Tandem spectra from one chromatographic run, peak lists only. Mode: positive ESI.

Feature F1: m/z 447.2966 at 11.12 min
[203.109] 7
[230.152] 8
[231.152] 9
[245.167] 12
[403.239] 9
[428.361] 15
[429.375] 9
[430.286] 9
[440.490] 7
[447.294] 100

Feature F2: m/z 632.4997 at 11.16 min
[151.074] 8
[191.101] 5
[202.124] 7
[306.145] 5
[338.174] 8
[366.200] 10
[616.478] 6
[630.405] 4
[630.582] 4
[632.505] 100

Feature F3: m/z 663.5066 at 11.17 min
[312.284] 12
[360.335] 10
[522.488] 100
[523.487] 35
[524.508] 17
[525.506] 17
[660.471] 25
[661.491] 45
[661.957] 12
[663.509] 55

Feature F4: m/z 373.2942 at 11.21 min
[85.102] 11
[166.981] 13
[168.978] 5
[199.039] 6
[205.034] 7
[219.047] 10
[339.333] 6
[344.282] 5
[356.065] 6
[373.295] 100

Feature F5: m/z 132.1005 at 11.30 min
[86.095] 56
[97.005] 5
[110.016] 6
[121.965] 4
[132.099] 100

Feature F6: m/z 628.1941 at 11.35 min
[223.062] 33
[225.040] 24
[285.005] 24
[297.081] 14
[299.058] 38
[350.176] 13
[355.069] 53
[357.069] 13
[371.099] 100
[372.097] 21

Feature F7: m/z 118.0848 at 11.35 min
[96.948] 8
[118.086] 100

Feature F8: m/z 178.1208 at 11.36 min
[91.053] 6
[114.904] 6
[119.050] 12
[134.956] 6
[153.935] 3
[178.119] 100

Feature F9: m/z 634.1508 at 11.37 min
[224.065] 9
[225.041] 8
[300.063] 10
[357.067] 10
[366.201] 8
[372.097] 16
[373.100] 17
[374.098] 13
[632.502] 100
[634.147] 67

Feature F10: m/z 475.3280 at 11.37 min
[215.128] 7
[216.137] 5
[228.136] 6
[229.145] 5
[242.154] 9
[243.171] 3
[258.183] 100
[259.185] 15
[473.298] 15
[475.323] 5

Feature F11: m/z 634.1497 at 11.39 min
[225.041] 6
[358.064] 13
[366.206] 7
[373.096] 11
[374.095] 10
[494.496] 11
[495.502] 7
[616.470] 16
[632.501] 100
[634.148] 44

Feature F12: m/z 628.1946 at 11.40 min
[223.062] 58
[225.041] 20
[285.006] 23
[299.060] 52
[355.067] 79
[359.021] 17
[371.098] 100
[372.094] 25
[373.093] 28
[445.121] 34

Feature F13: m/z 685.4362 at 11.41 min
[266.285] 5
[278.164] 3
[643.317] 3
[664.459] 3
[664.604] 3
[665.461] 3
[682.641] 4
[682.675] 4
[683.464] 4
[685.437] 100

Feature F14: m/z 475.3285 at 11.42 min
[200.103] 4
[215.127] 7
[228.140] 7
[230.152] 7
[243.160] 5
[258.137] 4
[258.184] 100
[259.186] 11
[473.299] 17
[475.330] 13

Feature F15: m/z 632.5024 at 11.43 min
[202.120] 16
[306.148] 5
[350.173] 4
[355.075] 8
[367.208] 5
[371.094] 5
[372.094] 5
[494.494] 10
[616.468] 10
[632.503] 100

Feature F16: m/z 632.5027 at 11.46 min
[203.120] 4
[266.996] 4
[306.147] 4
[324.155] 5
[350.174] 4
[366.207] 4
[371.097] 8
[616.468] 10
[617.469] 5
[632.500] 100

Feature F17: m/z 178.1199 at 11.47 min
[101.089] 5
[119.047] 5
[155.974] 8
[169.976] 5
[178.121] 100

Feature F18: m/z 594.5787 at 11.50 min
[145.084] 22
[280.263] 10
[281.079] 11
[282.271] 14
[300.289] 19
[310.309] 16
[328.315] 17
[340.186] 8
[576.544] 9
[594.582] 100

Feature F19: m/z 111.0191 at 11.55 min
[78.997] 10
[88.003] 100
[89.002] 20
[91.989] 9
[97.008] 57
[98.006] 11
[100.013] 14
[101.010] 12
[107.012] 21
[109.017] 33

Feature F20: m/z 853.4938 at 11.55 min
[184.069] 3
[295.151] 8
[309.164] 6
[479.265] 4
[493.276] 5
[567.313] 3
[581.330] 3
[751.429] 3
[807.984] 4
[853.492] 100

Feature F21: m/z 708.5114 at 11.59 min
[184.071] 34
[327.075] 31
[383.141] 37
[439.199] 38
[495.263] 58
[496.268] 28
[551.326] 44
[607.389] 80
[663.449] 75
[708.510] 100

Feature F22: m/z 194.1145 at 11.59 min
[135.043] 12
[148.071] 5
[152.078] 11
[192.073] 7
[194.115] 100

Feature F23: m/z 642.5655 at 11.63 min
[299.255] 49
[300.256] 10
[343.210] 6
[597.506] 32
[598.514] 14
[639.413] 6
[640.635] 8
[640.906] 11
[640.952] 8
[642.570] 100

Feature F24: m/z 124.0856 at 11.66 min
[115.963] 4
[124.085] 100

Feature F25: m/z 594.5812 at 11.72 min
[145.086] 9
[227.044] 7
[282.276] 7
[298.277] 12
[299.258] 9
[300.289] 17
[310.310] 15
[328.315] 21
[329.327] 8
[594.581] 100

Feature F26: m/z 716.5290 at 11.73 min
[184.072] 56
[282.279] 31
[283.276] 6
[306.278] 100
[307.279] 25
[313.278] 8
[337.275] 6
[339.285] 5
[575.539] 5
[579.528] 4

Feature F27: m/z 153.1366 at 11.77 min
[133.929] 10
[153.138] 100

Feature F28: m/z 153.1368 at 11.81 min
[151.934] 6
[152.057] 6
[152.081] 11
[152.120] 12
[153.082] 6
[153.111] 8
[153.138] 100

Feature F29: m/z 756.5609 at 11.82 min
[117.090] 3
[124.997] 3
[184.071] 100
[185.072] 3
[363.287] 2
[447.291] 2
[502.337] 2
[754.571] 3
[756.562] 85

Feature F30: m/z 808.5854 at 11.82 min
[86.096] 6
[146.980] 22
[184.072] 100
[552.555] 5
[604.524] 6
[625.512] 18
[626.529] 6
[749.517] 15
[750.527] 6
[808.587] 63

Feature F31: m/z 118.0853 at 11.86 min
[84.944] 5
[91.050] 6
[118.083] 100

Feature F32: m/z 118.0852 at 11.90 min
[110.454] 13
[118.085] 100

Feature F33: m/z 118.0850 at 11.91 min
[94.941] 6
[118.084] 100

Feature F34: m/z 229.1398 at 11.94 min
[109.098] 11
[116.951] 10
[130.082] 11
[145.953] 18
[150.062] 7
[150.071] 11
[163.966] 6
[186.977] 19
[210.114] 8
[229.138] 100

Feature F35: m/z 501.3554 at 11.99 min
[233.112] 5
[238.937] 6
[270.264] 5
[273.876] 6
[327.010] 7
[375.283] 12
[404.319] 9
[428.725] 5
[499.335] 9
[501.356] 100

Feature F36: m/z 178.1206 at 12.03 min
[96.064] 12
[119.032] 7
[119.049] 10
[135.922] 7
[140.059] 7
[178.119] 100

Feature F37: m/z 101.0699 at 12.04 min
[97.009] 8
[101.070] 100

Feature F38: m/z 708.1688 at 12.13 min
[184.071] 12
[223.061] 15
[281.046] 12
[283.050] 12
[300.060] 15
[355.066] 14
[357.072] 14
[372.099] 12
[373.096] 26
[708.170] 100

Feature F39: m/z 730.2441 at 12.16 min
[184.072] 100
[282.281] 8
[313.272] 7
[572.526] 7
[662.615] 8
[681.486] 9
[686.433] 7
[727.483] 29
[727.966] 21
[728.473] 13

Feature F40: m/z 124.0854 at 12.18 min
[102.955] 1
[124.085] 100

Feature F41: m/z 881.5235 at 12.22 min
[283.017] 10
[309.162] 13
[397.186] 4
[493.272] 6
[581.324] 5
[595.339] 5
[607.267] 4
[625.516] 4
[793.476] 4
[881.524] 100

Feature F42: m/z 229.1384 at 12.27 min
[119.974] 10
[145.953] 15
[148.088] 9
[162.975] 10
[163.960] 16
[184.877] 19
[186.975] 7
[189.111] 9
[200.130] 11
[229.139] 100

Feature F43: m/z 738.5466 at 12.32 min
[184.071] 50
[185.072] 4
[306.275] 12
[308.290] 8
[433.231] 6
[484.318] 7
[735.567] 9
[736.465] 4
[736.578] 5
[738.550] 100

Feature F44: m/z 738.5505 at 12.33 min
[124.997] 3
[184.072] 27
[185.074] 3
[306.277] 5
[308.296] 5
[433.233] 5
[734.554] 2
[735.573] 7
[736.591] 2
[738.550] 100

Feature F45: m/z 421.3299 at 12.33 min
[144.106] 6
[153.023] 5
[277.104] 5
[312.114] 6
[357.193] 12
[360.139] 8
[372.786] 6
[373.368] 6
[419.276] 6
[421.329] 100

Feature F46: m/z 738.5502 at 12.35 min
[124.998] 5
[184.073] 42
[306.276] 16
[308.293] 8
[433.248] 3
[735.468] 5
[735.591] 7
[736.459] 3
[736.501] 4
[738.548] 100

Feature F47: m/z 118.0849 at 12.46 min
[76.932] 6
[100.040] 8
[118.084] 100

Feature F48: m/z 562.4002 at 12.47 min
[251.045] 61
[282.283] 23
[307.103] 63
[363.172] 97
[419.234] 69
[475.298] 100
[476.294] 23
[517.349] 74
[559.380] 46
[562.399] 84

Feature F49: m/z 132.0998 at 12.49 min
[86.097] 65
[87.098] 17
[100.000] 10
[106.013] 9
[109.020] 9
[115.957] 7
[121.967] 28
[132.099] 100

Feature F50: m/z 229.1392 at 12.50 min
[141.979] 4
[149.070] 10
[150.067] 6
[163.965] 19
[172.049] 3
[184.888] 5
[211.122] 5
[229.138] 100

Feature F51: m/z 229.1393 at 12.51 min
[115.964] 11
[119.974] 11
[124.085] 9
[150.068] 11
[172.089] 16
[184.888] 10
[186.976] 9
[189.109] 11
[190.094] 11
[229.140] 100

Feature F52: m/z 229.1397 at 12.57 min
[145.961] 10
[148.085] 16
[149.076] 9
[163.965] 6
[182.894] 6
[183.977] 7
[184.026] 7
[184.882] 6
[213.165] 5
[229.140] 100

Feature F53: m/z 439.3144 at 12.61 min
[173.018] 64
[213.114] 4
[234.096] 5
[266.277] 5
[331.183] 5
[372.163] 4
[416.290] 4
[421.308] 4
[437.325] 4
[439.314] 100

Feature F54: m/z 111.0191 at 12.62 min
[78.998] 13
[83.994] 15
[88.005] 74
[91.008] 11
[97.009] 100
[98.007] 39
[100.011] 17
[101.013] 11
[106.015] 79
[107.010] 15

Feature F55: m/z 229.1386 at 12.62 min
[115.878] 12
[147.949] 10
[148.087] 7
[149.952] 11
[181.979] 20
[186.979] 23
[211.122] 15
[229.141] 100

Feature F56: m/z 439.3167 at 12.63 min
[95.081] 5
[123.110] 7
[124.999] 7
[173.020] 35
[184.078] 6
[266.281] 7
[270.969] 5
[436.369] 6
[437.273] 5
[439.314] 100

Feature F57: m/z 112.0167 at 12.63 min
[78.997] 24
[88.003] 89
[89.002] 41
[91.008] 22
[97.009] 100
[98.006] 44
[99.006] 24
[100.010] 85
[107.013] 26
[109.018] 100

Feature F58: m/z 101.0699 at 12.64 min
[89.009] 4
[101.070] 100

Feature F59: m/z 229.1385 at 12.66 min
[107.084] 10
[116.960] 10
[118.969] 6
[119.973] 5
[148.088] 12
[163.964] 6
[186.115] 8
[187.116] 8
[189.107] 7
[229.139] 100

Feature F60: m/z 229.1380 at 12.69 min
[145.955] 12
[149.081] 7
[163.960] 8
[181.972] 4
[186.977] 28
[187.136] 5
[193.117] 6
[211.079] 8
[211.128] 7
[229.136] 100

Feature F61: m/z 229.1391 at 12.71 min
[118.960] 12
[125.068] 12
[142.992] 12
[148.082] 11
[159.966] 11
[176.093] 12
[182.895] 15
[184.888] 12
[189.086] 11
[229.140] 100

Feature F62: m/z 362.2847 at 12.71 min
[81.069] 9
[106.064] 100
[119.087] 7
[172.991] 8
[209.040] 13
[226.950] 14
[266.103] 8
[312.328] 9
[342.798] 8
[347.323] 13

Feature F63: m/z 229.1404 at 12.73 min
[90.974] 5
[130.087] 5
[150.066] 7
[159.968] 7
[163.956] 6
[176.099] 7
[182.010] 7
[190.090] 5
[215.150] 5
[229.138] 100

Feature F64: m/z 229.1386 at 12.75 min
[126.066] 12
[148.971] 8
[163.968] 7
[168.978] 4
[186.976] 7
[189.119] 8
[211.114] 11
[213.093] 6
[218.987] 6
[229.139] 100

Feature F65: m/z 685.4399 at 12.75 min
[300.053] 4
[301.173] 5
[371.250] 5
[467.313] 5
[544.403] 4
[623.814] 4
[682.546] 7
[683.138] 8
[683.471] 8
[685.435] 100

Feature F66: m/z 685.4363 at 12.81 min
[101.069] 2
[310.271] 2
[478.334] 2
[639.446] 2
[663.037] 2
[683.402] 2
[683.482] 2
[683.534] 4
[683.579] 3
[685.435] 100

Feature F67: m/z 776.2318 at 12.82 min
[184.072] 61
[223.062] 40
[225.041] 51
[285.009] 46
[299.059] 65
[355.067] 100
[356.068] 41
[359.030] 47
[371.098] 86
[445.118] 54

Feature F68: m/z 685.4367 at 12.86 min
[157.118] 1
[327.258] 1
[439.190] 1
[440.191] 1
[552.321] 1
[553.333] 1
[568.862] 1
[665.457] 1
[666.473] 1
[685.438] 100

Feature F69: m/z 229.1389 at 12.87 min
[119.974] 14
[129.965] 11
[134.971] 11
[145.956] 12
[148.082] 12
[162.903] 15
[168.122] 10
[173.104] 11
[181.970] 11
[229.141] 100

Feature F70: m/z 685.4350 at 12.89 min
[331.208] 1
[413.228] 1
[414.242] 1
[440.204] 1
[496.259] 1
[655.470] 1
[664.449] 1
[665.461] 1
[683.474] 1
[685.435] 100

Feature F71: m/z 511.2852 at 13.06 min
[142.937] 100
[215.176] 6
[226.953] 6
[229.236] 5
[264.266] 62
[265.264] 11
[282.277] 7
[474.478] 8
[492.476] 36
[493.494] 11

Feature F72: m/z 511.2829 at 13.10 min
[142.937] 100
[209.085] 9
[283.258] 14
[367.328] 10
[374.215] 13
[403.824] 11
[454.200] 10
[508.426] 10
[509.248] 17
[511.285] 44

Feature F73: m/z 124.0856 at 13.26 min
[83.060] 1
[124.086] 100

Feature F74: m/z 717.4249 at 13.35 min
[184.071] 51
[282.282] 12
[306.280] 19
[441.220] 15
[497.278] 100
[498.283] 41
[576.489] 17
[577.508] 12
[589.507] 14
[679.470] 13

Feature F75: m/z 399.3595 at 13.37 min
[97.061] 11
[109.035] 7
[111.116] 8
[155.000] 9
[190.147] 9
[201.166] 8
[296.153] 8
[299.051] 8
[381.358] 13
[399.356] 100

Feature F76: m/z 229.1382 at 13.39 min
[165.963] 4
[167.050] 3
[181.968] 4
[182.891] 3
[186.978] 17
[188.086] 3
[189.093] 3
[199.240] 5
[204.995] 3
[229.138] 100

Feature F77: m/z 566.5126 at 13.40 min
[253.210] 16
[278.283] 17
[281.296] 14
[282.275] 25
[296.290] 29
[309.325] 17
[311.313] 19
[548.505] 72
[549.514] 20
[566.518] 100

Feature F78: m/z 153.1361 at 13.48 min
[151.939] 6
[152.079] 5
[152.114] 15
[153.064] 5
[153.112] 14
[153.139] 100

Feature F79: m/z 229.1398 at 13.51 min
[90.977] 11
[118.968] 6
[121.974] 15
[145.948] 6
[148.076] 5
[149.082] 7
[186.976] 10
[187.985] 8
[189.122] 10
[229.137] 100

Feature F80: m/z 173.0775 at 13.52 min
[130.059] 29
[133.930] 11
[173.077] 100

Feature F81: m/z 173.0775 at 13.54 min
[92.904] 7
[130.062] 13
[148.055] 9
[154.999] 5
[173.078] 100

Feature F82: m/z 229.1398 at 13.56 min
[90.974] 6
[129.971] 6
[141.981] 11
[142.986] 6
[147.093] 10
[161.003] 8
[163.966] 17
[186.975] 8
[190.907] 12
[229.141] 100

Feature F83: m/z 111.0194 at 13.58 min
[78.998] 26
[88.004] 9
[97.009] 100
[100.013] 23

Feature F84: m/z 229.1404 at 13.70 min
[121.967] 4
[155.112] 5
[159.968] 5
[162.995] 6
[163.965] 4
[184.890] 11
[186.980] 7
[188.983] 4
[202.834] 4
[229.139] 100

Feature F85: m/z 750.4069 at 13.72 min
[184.072] 20
[654.312] 5
[693.357] 11
[694.356] 8
[709.384] 100
[710.383] 47
[711.380] 48
[712.379] 19
[746.841] 7
[747.536] 7

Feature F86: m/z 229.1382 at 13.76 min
[119.970] 9
[121.970] 7
[129.967] 7
[162.985] 8
[187.089] 6
[189.110] 7
[204.995] 8
[229.138] 100

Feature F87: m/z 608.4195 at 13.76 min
[121.102] 3
[240.272] 2
[282.276] 3
[292.295] 3
[310.312] 2
[325.295] 2
[342.298] 4
[605.392] 2
[606.167] 2
[608.418] 100

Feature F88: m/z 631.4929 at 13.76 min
[362.185] 15
[418.248] 29
[419.246] 10
[474.310] 44
[530.375] 31
[531.380] 19
[586.441] 100
[587.438] 30
[629.511] 18
[631.490] 14

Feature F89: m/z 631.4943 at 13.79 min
[362.182] 22
[418.250] 24
[474.312] 54
[475.312] 18
[530.373] 51
[531.376] 17
[586.439] 100
[587.440] 62
[628.072] 16
[631.497] 17

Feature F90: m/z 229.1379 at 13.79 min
[91.979] 7
[129.948] 8
[145.950] 12
[149.070] 7
[149.088] 7
[158.994] 9
[163.967] 21
[183.070] 8
[189.108] 9
[229.137] 100

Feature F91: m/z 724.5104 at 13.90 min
[361.274] 59
[455.192] 29
[542.496] 32
[567.317] 38
[583.495] 28
[623.378] 98
[668.440] 48
[721.572] 47
[722.599] 39
[724.507] 100

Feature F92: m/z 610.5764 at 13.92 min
[102.056] 14
[264.267] 42
[265.270] 16
[282.275] 15
[310.308] 12
[324.291] 25
[342.300] 46
[370.340] 12
[608.556] 14
[610.573] 100

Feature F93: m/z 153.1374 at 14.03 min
[111.053] 5
[153.136] 100

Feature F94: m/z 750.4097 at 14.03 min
[184.070] 57
[693.337] 15
[709.376] 100
[710.376] 46
[711.387] 30
[746.606] 15
[746.850] 18
[747.501] 16
[747.608] 20
[747.840] 15

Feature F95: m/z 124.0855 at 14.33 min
[123.069] 1
[123.094] 11
[123.968] 3
[124.036] 1
[124.086] 100

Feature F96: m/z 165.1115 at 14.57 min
[84.057] 10
[106.065] 10
[107.060] 7
[107.087] 13
[124.091] 15
[125.080] 30
[125.109] 10
[129.966] 8
[148.088] 17
[165.110] 100

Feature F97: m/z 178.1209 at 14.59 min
[110.085] 6
[119.048] 22
[120.052] 7
[178.124] 100

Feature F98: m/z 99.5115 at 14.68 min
[79.000] 15
[79.995] 14
[85.936] 12
[88.004] 69
[89.001] 18
[97.009] 100
[98.008] 25

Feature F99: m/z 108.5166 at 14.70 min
[77.986] 10
[87.003] 87
[88.006] 11
[89.010] 12
[95.012] 11
[96.009] 42
[97.010] 24
[97.854] 10
[98.014] 100
[106.016] 16

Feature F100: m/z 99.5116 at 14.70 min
[77.998] 9
[78.999] 11
[83.998] 5
[87.003] 6
[87.891] 5
[88.004] 46
[89.001] 20
[91.008] 5
[97.008] 100
[98.005] 25

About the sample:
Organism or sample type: Mus musculus
Instrument: maXis
Preparation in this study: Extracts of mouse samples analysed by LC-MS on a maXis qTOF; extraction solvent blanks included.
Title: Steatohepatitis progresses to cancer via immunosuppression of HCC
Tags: HCC, NAFLD, NASH
